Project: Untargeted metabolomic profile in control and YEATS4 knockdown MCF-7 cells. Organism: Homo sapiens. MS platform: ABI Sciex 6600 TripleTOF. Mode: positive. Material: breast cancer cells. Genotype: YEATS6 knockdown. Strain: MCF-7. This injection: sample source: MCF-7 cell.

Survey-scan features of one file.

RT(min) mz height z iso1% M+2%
0.28 419.332 1.6e3 - - -
0.34 668.100 3.4e3 1 44 13
0.36 250.997 1.5e4 - - -
0.36 491.311 4.8e3 - - -
0.36 473.975 4.2e3 - - -
0.37 694.165 1.1e4 - - -
0.40 369.401 1.1e4 - - -
0.40 475.362 8.6e3 1 29 -
0.40 365.368 7.2e3 - - -
0.40 111.068 1.5e3 - - -
0.41 487.362 1.2e4 1 28 -
0.41 495.343 3.6e3 1 30 -
0.41 416.325 2.4e3 - - -
0.41 83.020 2.0e3 - - -
0.41 88.086 1.9e3 - - -
0.41 268.138 1.5e3 - - -
0.43 380.388 9.3e3 - - -
0.43 460.355 5.3e3 - - -
0.43 497.360 3.8e3 - - -
0.43 225.215 2.2e3 - - -
0.43 317.192 2.1e3 - - -
0.43 394.404 2.0e3 - - -
0.43 327.052 1.6e3 - - -
0.44 367.384 9.7e3 - - -
0.44 536.238 6.6e3 1 49 -
0.45 369.128 1.1e4 - - -
0.45 424.419 7.2e3 1 23 -
0.45 335.233 5.1e3 - - -
0.45 610.267 4.3e3 - - -
0.45 612.265 1.9e3 1 45 19
0.45 329.048 1.8e3 1 15 31
0.45 241.034 1.6e3 - - -
0.46 468.453 5.9e3 - - -
0.46 677.390 5.2e3 - - -
0.46 100.087 3.5e3 - - -
0.46 74.068 3.3e3 - - -
0.46 217.135 3.1e3 1 14 -
0.46 130.080 2.9e3 - - -
0.46 371.365 2.0e3 1 30 -
0.46 684.296 1.9e3 - - -
0.46 482.467 1.6e3 - - -
0.47 208.196 2.2e3 - - -
0.47 124.102 2.0e3 - - -
0.47 280.299 1.7e3 - - -
0.48 647.545 3.0e3 1 42 -
0.52 445.384 5.6e3 - - -
0.52 383.200 3.7e3 - - -
0.52 329.017 3.0e3 - - -
0.52 259.180 2.2e3 - - -
0.53 383.345 6.2e3 - - -
0.53 477.362 6.1e3 1 35 -
0.53 411.375 3.6e3 - - -
0.53 100.077 2.7e3 - - -
0.53 419.370 2.5e3 - - -
0.53 423.378 1.9e3 - - -
0.54 163.153 1.4e4 - - -
0.54 417.353 1.3e4 - - -
0.54 334.323 8.8e3 - - -
0.54 95.088 5.5e3 - - -
0.54 405.278 4.4e3 - - -
0.54 137.101 3.9e3 - - -
0.54 184.175 3.5e3 - - -
0.54 156.143 3.1e3 - - -
0.54 79.055 2.6e3 - - -
0.54 67.056 2.1e3 - - -
0.54 268.114 1.5e3 - - -
0.56 278.258 1.0e4 - - -
0.56 142.127 1.0e4 - - -
0.56 125.100 7.8e3 - - -
0.56 350.319 3.0e3 - - -
0.56 515.435 1.4e3 - - -
0.57 314.318 4.2e3 - - -
0.57 684.228 2.9e3 - - -
0.57 539.184 1.6e3 - - -
0.58 115.057 1.1e4 - - -
0.58 91.056 1.1e4 - - -
0.58 254.259 9.4e3 - - -
0.58 117.073 8.9e3 - - -
0.58 300.303 8.3e3 - - -
0.58 151.080 8.3e3 - - -
0.58 103.057 4.2e3 - - -
0.58 487.263 3.8e3 - - -
0.58 514.288 2.0e3 - - -
0.58 587.302 1.9e3 - - -
0.58 491.265 1.5e3 - - -
0.59 129.058 1.3e4 - - -
0.59 852.439 1.2e4 - - -
0.59 551.290 1.1e4 1 30 -
0.59 193.166 9.2e3 - - -
0.59 145.053 8.8e3 - - -
0.59 263.137 7.7e3 - - -
0.59 544.294 6.0e3 1 38 -
0.59 488.284 5.7e3 1 41 -
0.59 513.277 5.4e3 - - -
0.59 469.412 5.0e3 - - -
0.59 470.237 1.6e3 - - -
0.59 102.095 1.6e3 - - -
0.60 105.073 1.0e4 - - -
0.60 389.203 9.1e3 - - -
0.60 401.210 8.7e3 - - -
0.60 211.179 7.6e3 - - -
0.60 498.306 5.0e3 - - -
0.60 570.297 2.5e3 - - -
0.60 528.287 2.2e3 - - -
0.61 532.312 7.7e3 - - -
0.61 540.468 7.1e3 - - -
0.61 860.579 6.5e3 1 53 -
0.61 865.535 5.1e3 - - -
0.61 905.506 5.0e3 - - -
0.61 695.532 4.9e3 - - -
0.61 922.560 4.3e3 - - -
0.61 940.573 4.2e3 - - -
0.61 825.543 3.5e3 - - -
0.61 906.523 3.4e3 - - -
0.61 611.210 3.4e3 - - -
0.61 538.182 3.2e3 - - -
0.61 349.286 2.9e3 - - -
0.61 926.589 2.8e3 1 58 -
0.61 897.602 2.6e3 - - -
0.61 441.390 2.3e3 - - -
0.61 893.579 2.1e3 - - -
0.61 483.270 2.0e3 1 48 -
0.61 100.080 1.6e3 - - -
0.61 854.581 1.6e3 - - -
0.62 526.452 1.5e4 - - -
0.62 512.435 1.4e4 1 39 -
0.62 122.099 1.0e4 - - -
0.62 86.099 9.4e3 - - -
0.62 324.304 4.3e3 - - -
0.62 377.318 4.2e3 - - -
0.62 200.170 3.0e3 - - -
0.62 827.560 2.6e3 - - -
0.62 612.208 2.4e3 - - -
0.62 900.580 2.0e3 1 79 -
0.62 942.586 1.7e3 - - -
0.63 365.316 1.5e4 1 39 -
0.63 878.589 7.5e3 - - -
0.63 649.546 7.2e3 - - -
0.63 876.577 3.6e3 - - -
0.63 72.083 3.3e3 - - -
0.63 877.578 3.3e3 - - -
0.63 880.599 2.0e3 - - -
0.63 829.570 2.0e3 - - -
0.63 521.283 2.0e3 - - -
0.64 810.562 1.5e4 1 51 -
0.64 359.272 1.3e4 - - -
0.64 819.549 1.0e4 1 62 -
0.64 795.551 9.9e3 1 46 -
0.64 812.576 7.0e3 1 42 -
0.64 815.519 6.1e3 1 58 -
0.64 840.604 6.1e3 - - -
0.64 836.577 6.1e3 1 62 -
0.64 294.254 4.8e3 - - -
0.64 824.581 4.5e3 - - -
0.64 852.567 4.5e3 1 57 -
0.64 817.531 4.4e3 - - -
0.64 814.592 3.1e3 - - -
0.64 442.351 2.5e3 - - -
0.64 351.303 2.5e3 - - -
0.64 842.545 2.3e3 - - -
0.64 475.301 1.4e3 - - -
0.65 556.464 1.4e4 - - -
0.65 335.271 1.3e4 - - -
0.65 785.544 1.0e4 1 57 22
0.65 775.525 8.7e3 1 56 -
0.65 831.530 8.1e3 1 62 -
0.65 801.542 6.4e3 1 46 -
0.65 792.607 5.8e3 - - -
0.65 797.563 5.3e3 1 50 -
0.65 777.538 5.3e3 - - -
0.65 251.195 5.2e3 - - -
0.65 773.563 3.2e3 - - -
0.65 767.517 3.2e3 - - -
0.65 299.269 3.1e3 - - -
0.65 194.122 2.6e3 - - -
0.65 783.531 2.3e3 - - -
0.65 784.544 2.3e3 - - -
0.65 779.553 2.1e3 - - -
0.66 614.509 1.1e4 - - -
0.66 747.551 6.3e3 - - -
0.66 769.533 5.7e3 - - -
0.66 757.510 3.6e3 1 38 -
0.66 159.096 2.3e3 - - -
0.66 763.560 1.7e3 - - -
0.67 485.376 1.1e4 - - -
0.67 243.193 9.2e3 - - -
0.67 107.052 6.6e3 - - -
0.67 368.330 3.5e3 - - -
0.67 737.547 2.9e3 - - -
0.67 711.523 2.6e3 - - -
0.67 739.556 2.6e3 - - -
0.67 761.540 2.3e3 - - -
0.67 538.187 2.3e3 - - -
0.69 402.280 1.5e4 - - -
0.69 360.268 1.5e4 - - -
0.69 376.263 1.3e4 - - -
0.69 658.535 1.2e4 - - -
0.69 229.040 1.2e4 - - -
0.69 300.300 8.8e3 - - -
0.69 352.335 4.2e3 - - -
